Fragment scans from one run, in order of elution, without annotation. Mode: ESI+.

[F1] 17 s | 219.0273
219.027;9.8 200.974;5.1 200.926;25.1 195.018;4.6 191.013;9.0 190.953;6.1 179.040;4.3 178.012;4.6 177.061;12.6 177.023;4.8 177.008;26.4 172.943;12.1 161.030;12.2 159.050;100.0 159.014;4.1 141.040;6.9 134.997;67.7 119.019;21.2 117.990;4.8 116.986;90.0 101.009;11.1 99.979;5.7 98.976;85.3 90.977;19.9 84.960;4.1

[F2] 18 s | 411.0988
365.094;5.9 305.072;7.8 275.061;9.9 263.061;6.7 257.051;5.0 249.046;6.0 245.051;100.0 227.040;8.4 197.030;7.0 185.030;13.6 173.030;4.0 167.019;7.0 155.019;7.8 143.019;12.8

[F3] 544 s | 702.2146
445.122;4.3 429.089;33.4 373.082;6.8 371.101;28.0 359.029;65.9 355.070;100.0 342.999;6.3 341.019;7.1 312.242;6.4 303.021;5.0 299.062;62.5 297.082;8.7 285.010;55.1 283.030;4.6 281.051;12.1 268.979;16.3 227.022;5.5 225.044;26.3 223.064;40.4 167.055;18.8 149.045;15.6 91.058;52.9

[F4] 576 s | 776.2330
445.119;6.1 429.090;30.1 415.039;5.5 373.082;6.2 371.101;29.1 359.029;47.8 355.070;100.0 341.019;9.1 312.253;6.5 312.220;10.2 312.177;9.5 303.022;4.6 299.062;75.7 297.083;5.2 285.010;55.2 283.032;7.6 281.051;13.8 268.978;12.1 239.095;5.2 227.023;4.7 225.043;20.1 223.064;35.0 167.055;19.3 149.045;18.7 114.073;5.2 91.058;62.4 78.057;4.8 78.038;5.1

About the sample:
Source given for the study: Psychotria insularum
Mass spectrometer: Q Exactive
Preparation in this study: Samples incubated with metal mix (500 uM or 1 mM iron) and analysed by LC-MS/MS on a Q Exactive.
Sample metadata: treatment: no metal added; material: purified rutin
Data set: 10142020 Fe binding compounds
Keywords: psychotria insularum, leaf extract, iron-binding, flavonol glycosides
Repository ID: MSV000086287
